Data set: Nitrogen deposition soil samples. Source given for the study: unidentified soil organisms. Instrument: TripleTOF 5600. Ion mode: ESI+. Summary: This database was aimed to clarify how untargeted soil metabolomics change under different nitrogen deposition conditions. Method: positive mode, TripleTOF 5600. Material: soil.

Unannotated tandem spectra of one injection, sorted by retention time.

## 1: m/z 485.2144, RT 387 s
99.0464	93
145.0996	37
187.1578	127
201.0956	220
263.1078	101
276.0906	52
293.0898	53
327.1013	225
351.1138	58
353.1188	117
368.1170	119
383.1495	999
467.2769	201

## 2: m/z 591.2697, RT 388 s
55.0563	104
83.0497	999
97.0276	139
101.0610	136
127.0406	128
197.0639	110
209.0814	203
223.0929	93
227.0905	703
237.1012	136
245.1024	536
255.0879	100
261.2220	101
278.2421	104
287.1072	124
291.1139	196
309.1310	183
315.1418	240
327.1426	459
328.1456	113
349.1118	166
409.1361	651
410.1376	169
428.1587	97
469.1613	169
471.1888	158
489.1864	334
571.2498	249

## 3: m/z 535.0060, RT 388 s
93.0682	13
105.0714	30
107.0462	28
133.0605	21
163.0710	12
189.0912	19
195.9769	26
251.1085	22
267.9613	23
277.1230	15
325.1398	17
432.9407	19
440.9684	39
442.9713	10
459.9236	30
460.9419	10
475.9756	139
490.9764	187
535.0022	999

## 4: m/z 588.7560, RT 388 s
55.0567	82
81.0341	58
83.0498	999
85.0264	32
97.0304	87
101.0601	277
109.0282	57
127.0402	91
143.0676	32
209.0806	127
227.0924	920
245.1018	579
269.1075	44
309.1341	172
327.1456	633
329.1199	49
453.1709	72
471.1857	147
489.1917	276

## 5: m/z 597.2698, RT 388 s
55.0562	81
81.0352	37
83.0502	999
84.0526	30
97.0285	72
101.0598	182
109.0297	60
127.0392	101
209.0808	214
227.0907	896
228.0952	59
245.1019	587
246.1049	44
263.1153	33
309.1322	159
327.1435	751
328.1459	77
353.1246	40
453.1720	83
471.1866	143
472.1839	53
489.1969	304
490.1993	35
507.2057	55
571.2372	69

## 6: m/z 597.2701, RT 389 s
55.0566	96
83.0505	999
97.0296	74
101.0606	158
109.0287	51
127.0390	90
209.0816	230
227.0920	931
228.0950	49
245.1030	618
246.1061	36
309.1346	145
327.1452	734
328.1463	85
409.1856	31
435.1655	35
453.1798	106
471.1849	148
489.1983	352
490.2019	63
507.2104	79
571.2354	62

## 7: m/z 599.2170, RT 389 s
55.0565	40
83.0503	334
97.0292	81
101.0602	68
127.0395	50
139.0057	72
199.0283	42
227.0924	158
235.0269	49
249.0422	41
265.0449	41
281.0709	91
307.0870	46
309.0616	62
327.1447	114
336.0949	136
365.0981	46
399.1117	236
411.1281	55
425.1161	243
426.1132	53
436.1488	42
449.1323	37
457.1364	47
499.1607	326
499.6649	136
529.1817	36
599.2146	999

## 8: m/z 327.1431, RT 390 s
53.0427	75
55.0560	410
69.0359	70
80.9764	68
81.0353	119
83.0506	999
97.0291	175
98.9844	587
101.0622	76
105.0688	58
119.0841	41
127.0400	64
152.0658	105
153.0692	93
215.0251	193
251.0550	90
275.2079	125
292.1826	64
292.2140	64

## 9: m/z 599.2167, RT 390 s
55.0565	52
83.0507	391
97.0291	116
101.0598	63
139.0087	68
185.0813	54
194.9950	57
227.0911	199
235.0282	82
249.0440	56
265.0364	50
269.0311	55
281.0698	106
309.0650	50
325.0599	54
327.1420	134
336.0952	154
343.0610	61
350.0985	72
399.1123	286
411.1240	54
425.1093	267
436.1477	74
457.1412	56
499.1642	351
499.6668	133
525.1702	52
599.2136	999

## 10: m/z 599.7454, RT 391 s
55.0569	135
83.0502	999
97.0298	171
101.0599	177
139.0065	107
185.0838	91
209.0789	93
227.0912	626
228.0963	124
253.0740	115
281.0651	191
283.0546	96
308.0910	103
327.1445	558
336.0908	105
349.1207	128
365.0892	116
397.1235	91
399.1114	129
411.1269	262
425.1082	230
426.1042	165
436.6520	154
499.1649	208
499.6645	599
500.1682	153
511.1813	125
529.1795	96

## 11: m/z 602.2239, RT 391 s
55.0572	14
83.0497	22
83.0585	17
93.0731	24
101.0598	18
117.0695	30
181.0143	8
199.1800	13
227.0932	32
227.1833	28
249.1708	19
272.2482	30
290.2760	21
294.2335	94
313.0786	65
326.2513	44
409.1556	37
461.3028	13
489.3079	27
499.6863	61
593.1902	59
599.7115	45
602.2196	999

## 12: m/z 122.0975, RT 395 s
40.0312	19
41.0414	85
51.0248	67
53.0393	68
55.0576	15
65.0408	52
66.0465	16
67.0536	65
77.0388	406
79.0545	485
80.0499	111
81.0712	89
92.0502	137
93.0552	48
94.0635	48
103.0536	20
106.0629	344
107.0704	284
120.0786	226
122.0950	999

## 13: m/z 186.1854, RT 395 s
40.9739	58
41.0392	281
41.0461	39
43.0572	119
71.9522	77
72.9377	52
79.0541	107
84.9608	999
88.0781	509
102.0891	76
186.1829	719

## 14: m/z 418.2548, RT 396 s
46.0675	215
83.0520	246
97.1008	48
105.0673	50
129.0546	999
135.0820	171
183.0982	133
201.1057	139
201.1124	348
401.1967	393
401.2205	590

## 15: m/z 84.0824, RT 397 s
41.0416	356
42.0374	999
43.0573	111
68.0511	47

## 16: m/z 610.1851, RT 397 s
73.0491	143
86.0984	65
95.0864	54
147.0661	51
221.0829	270
227.0958	63
245.2273	120
263.2348	295
266.9987	205
280.2635	999
281.0490	129
281.0565	47
298.2770	109
316.2297	99
326.9658	50
355.0683	694
355.0945	132
400.9771	84
415.0406	284
447.0950	89
533.4114	32
610.1936	397

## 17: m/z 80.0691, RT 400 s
50.0173	221
51.0248	394
53.0404	999
78.0340	417

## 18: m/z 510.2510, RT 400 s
107.0486	999
119.0840	234
131.0515	123
133.0650	619
145.0681	517
147.0756	260
159.0807	676
163.0854	685

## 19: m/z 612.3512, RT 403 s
105.0723	143
107.0503	432
117.0917	166
133.0657	610
145.0632	303
147.0759	203
163.0753	905
175.0813	111
177.0965	149
181.0851	207
223.1275	666
263.1077	226
269.1990	137
279.2288	327
280.2667	421
317.2301	568
318.2466	100
318.3085	299
319.3209	100
320.2631	250
327.1612	151
343.1520	207
355.0789	316
357.0682	475
385.1924	164
403.2047	224
595.3273	272
612.3561	999

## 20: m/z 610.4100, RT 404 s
123.1129	46
201.1636	39
221.0859	123
245.2304	86
263.2337	90
279.2338	92
280.2628	999
281.0447	231
295.2397	95
296.2466	71
296.2624	47
298.2775	71
315.1725	49
355.0695	775
400.9871	110

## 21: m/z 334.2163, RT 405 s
100.1119	48
135.1180	252
275.1868	999

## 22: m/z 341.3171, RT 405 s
46.0674	152
55.0578	123
57.0714	38
67.0554	163
79.0555	45
81.0726	314
85.0630	46
91.0537	96
93.0777	48
95.0855	227
97.0610	82
97.1027	33
105.0729	51
109.0590	35
109.1039	130
123.1157	37
133.1031	58
135.1191	39
136.0629	88
137.0585	39
152.0641	41
165.0718	43
179.1382	190
195.1821	35
261.2162	135
277.1863	111
279.2313	999
296.2540	428

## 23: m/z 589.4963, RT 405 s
95.0885	102
109.0994	165
119.0893	38
131.0869	120
252.1760	222
277.2192	291
279.2274	117
279.2385	699
292.1859	299
292.2357	479
294.2429	510
294.2522	420
296.2561	902
296.2754	301
307.1707	61
318.2404	562
319.2395	188
319.2538	188
320.2557	999
321.2431	188
321.2626	873

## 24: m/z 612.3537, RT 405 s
75.0460	133
107.0486	548
119.0508	152
121.0676	398
133.0657	769
145.0686	185
147.0790	253
163.0757	584
165.0936	144
173.0974	147
181.0920	299
207.1009	161
219.1018	124
223.1329	999
264.2428	227
267.9962	183
280.2631	465
281.0527	140
316.2229	646
317.2217	397
318.2396	995
319.2361	274
335.1313	153
343.1557	285
357.0786	238
553.2764	525
595.3230	409
612.3594	968

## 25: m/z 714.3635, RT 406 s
105.0713	32
107.0493	132
121.0667	68
133.0648	59
145.0621	74
147.0808	112
149.0565	38
159.0807	123
163.0765	222
171.0792	60
173.1041	13
177.0916	68
189.0923	71
203.1107	44
207.1078	44
239.1066	48
249.0899	24
251.1166	98
265.1211	33
269.1193	84
325.1400	130
339.1452	38
457.2026	99
509.2583	23
563.2489	73
655.2774	105
679.3100	332
714.3637	999

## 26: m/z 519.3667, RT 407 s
207.1577	86
223.1704	999
224.1759	896
279.2389	250
280.2358	200
281.0533	50
297.2589	310
424.2857	123
519.3615	885

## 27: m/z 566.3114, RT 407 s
80.0483	172
81.0711	87
107.0488	137
145.0635	231
161.1320	137
163.0758	92
177.0898	192
245.2270	150
261.2179	116
263.2417	214
277.1194	160
280.2614	999
280.2845	241
296.2567	41
298.2694	83
320.2547	129
325.1313	43

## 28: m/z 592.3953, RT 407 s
81.0733	35
93.0701	38
149.1308	41
163.1483	36
173.1349	37
187.1464	46
188.1535	31
195.1387	63
209.0883	65
210.1593	57
245.2247	44
251.2174	36
277.2231	56
278.2208	47
278.2437	37
279.2338	350
280.2357	444
280.2663	89
280.2855	47
294.2461	135
295.2486	125
296.2607	999
297.2635	832
318.2395	40
320.2521	90
345.1701	42
493.2908	50
575.3005	81

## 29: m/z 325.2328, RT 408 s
57.0755	33
67.0566	35
77.0398	76
79.0539	135
91.0554	103
103.1269	44
105.0753	44
117.0659	47
119.0772	71
120.0876	107
123.1164	96
132.0788	75
133.0871	75
141.0685	205
147.0804	118
176.1082	999
233.1852	132
253.1329	172
281.1597	596
296.1859	223
307.2741	76

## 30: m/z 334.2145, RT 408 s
91.0537	67
151.1504	43
275.1973	58
334.2189	999

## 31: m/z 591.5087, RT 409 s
95.0865	37
109.1018	31
243.2156	33
251.2314	33
261.2161	48
277.2193	47
279.2323	451
294.2436	124
296.2594	999

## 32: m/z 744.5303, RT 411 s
133.0673	30
145.1007	32
147.0776	48
210.1815	38
245.2240	123
263.2382	138
280.2639	999
316.2169	47
318.2390	99
320.2641	129
411.3431	53
447.2739	180
449.2807	83
667.6138	68
673.4272	51
673.4639	51
744.5208	89

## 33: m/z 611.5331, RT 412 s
81.0713	46
95.0861	58
109.1012	36
123.1165	31
163.1473	35
175.1485	34
179.1752	44
210.1874	30
245.2229	180
263.2364	257
264.2426	61
279.2317	69
280.2632	999
281.0520	31
281.2647	179
296.2582	71
297.2578	45
316.2242	953
316.2734	36
318.2404	585
319.2466	37
320.2621	32
355.0772	58
356.0696	46
593.4181	54

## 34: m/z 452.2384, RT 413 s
80.0497	999
107.0469	92
107.0856	122
119.0843	225
133.0631	306
135.1225	69
147.0782	36
148.0193	144
182.0837	319
291.1345	151
318.2039	316
318.2279	158
318.2409	395
334.2002	108
334.2157	108
381.1972	58
417.1498	60
417.1646	301
417.2407	60

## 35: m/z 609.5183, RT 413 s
97.1030	31
263.2412	31
278.2428	37
279.2313	419
280.2311	52
280.2613	123
281.0515	45
281.2647	50
294.2442	30
296.2597	999
297.2638	191
314.3417	61
316.2308	61
355.0711	109
400.9940	42

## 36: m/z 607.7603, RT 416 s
55.0563	91
83.0509	999
99.0812	61
101.0607	92
127.0352	184
151.1139	75
223.0920	61
227.0831	123
227.0950	503
235.0246	94
243.1249	254
245.1059	144
285.0984	103
294.2359	140
296.2602	491
311.0600	108
327.1463	221
336.0995	355
343.1804	264
343.1953	113
380.0687	79
399.1127	122
411.1283	455
425.1964	168
441.1539	43
500.1647	137
507.6878	138
511.1579	92

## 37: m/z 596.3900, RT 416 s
83.0505	70
127.0444	34
163.0727	31
245.1014	79
245.2265	47
263.2368	144
264.2493	52
280.2643	229
281.2649	277
282.2822	47
296.2486	62
298.2706	56
301.1530	91
318.2414	999
596.3953	108

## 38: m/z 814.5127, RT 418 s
100.1085	50
140.0681	31
172.1262	52
182.1170	298
200.1297	263
272.1534	87
296.2602	80
318.2278	47
320.2647	95
399.2406	53
471.2704	43
598.3725	241
797.4834	999
814.5125	349

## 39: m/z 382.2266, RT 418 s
84.9604	74
316.2011	189
318.2117	999
334.2022	177
336.2057	80
336.2247	46
364.2052	71
364.2213	219
382.2237	194

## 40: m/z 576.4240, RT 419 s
57.0747	47
81.0711	37
100.0746	46
123.1196	68
137.1298	30
149.0229	331
161.1310	49
165.1615	33
205.0861	114
205.0978	52
245.2261	249
263.2387	258
279.1615	142
279.1816	52
280.1631	39
280.2646	999
296.2516	58
297.2644	88

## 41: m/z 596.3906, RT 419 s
246.2278	36
263.2381	53
264.2449	64
279.2296	52
280.2625	208
281.2673	232
318.2403	999

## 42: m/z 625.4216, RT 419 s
127.1098	71
279.2319	330
296.2607	999
297.2686	46
307.2095	63
318.2413	924
544.3711	84

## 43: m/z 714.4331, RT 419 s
107.0496	122
133.0681	332
145.0651	189
159.0879	132
189.0855	108
203.1086	37
223.1331	39
279.2386	87
281.1182	176
291.1357	89
318.2447	999
324.2974	94
325.1481	330
353.1880	197
679.3236	205
714.4361	70

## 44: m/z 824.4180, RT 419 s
175.0748	73
217.0837	123
225.0929	94
253.0823	703
285.1082	999
291.0985	142
318.2367	99
321.1093	224
322.1238	50
359.1242	105
425.2023	57
451.1587	192
451.1782	88
456.1556	59
483.1702	182
483.1856	775
501.2011	47
529.2378	96
529.3483	96
585.2517	637
585.2849	101
603.2364	136
603.2867	34
687.2914	290
687.3297	618
687.3754	109
705.3553	37
824.4221	80

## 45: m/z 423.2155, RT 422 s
68.9986	35
69.0725	71
77.0423	37
80.0490	38
91.0522	61
115.0558	115
119.0857	93
133.0671	74
135.0455	50
149.0638	313
173.0915	267
177.0541	142
191.1084	999
217.0503	330
221.1172	286
299.0919	148
311.0922	151
367.1604	614
423.2106	899

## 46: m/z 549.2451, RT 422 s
133.0607	47
137.0593	362
151.0802	50
161.0588	220
163.0784	117
184.0534	166
199.0735	129
231.0726	31
231.0837	93
248.0857	64
259.0726	164
260.0852	115
263.1020	75
291.1009	999
291.1224	35
292.1099	141
295.1381	175
323.1288	775
345.1109	443
425.1909	84
447.1758	440
514.3198	69
549.2371	641

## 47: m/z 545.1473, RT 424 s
137.0600	86
138.0627	41
161.0594	144
162.0620	72
200.0787	42
232.0845	71
259.0731	44
260.0802	28
264.1102	72
276.0757	33
277.0834	99
291.1028	264
292.1068	365
323.1249	257
324.1346	333
426.1980	92
471.1477	32
472.1585	97
487.1377	131
488.1327	33
489.1462	55
489.1695	88
499.1663	33
500.1453	89
516.1268	67
517.1451	168
528.1420	68
545.1494	999

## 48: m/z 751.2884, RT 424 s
69.0351	176
155.0663	176
155.0794	88
156.0748	88
241.1138	37
297.0619	407
345.1509	175
383.0929	231
528.1469	54
555.1626	56
573.1669	226
751.2864	999

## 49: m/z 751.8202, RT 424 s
69.0361	703
155.0681	999
221.1345	266
281.0924	524
297.0620	462
298.0608	231
367.1343	171
453.1893	190
539.2180	519
625.2262	447
625.2627	503
711.2742	596
729.2759	483
735.4797	242

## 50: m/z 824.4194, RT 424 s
137.0621	68
253.0794	264
253.0908	424
277.2280	72
285.0860	73
285.1111	999
291.0998	49
320.2521	78
323.1248	78
323.1465	52
425.1896	90
483.1640	255
585.2120	70
585.2480	508
687.3052	114
789.3937	81
824.4222	83

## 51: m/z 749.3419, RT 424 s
69.0341	506
155.0705	999
241.1070	224
327.1503	184
413.1902	173
431.1827	71
431.1974	35
534.2543	118
603.2527	250
749.3429	675
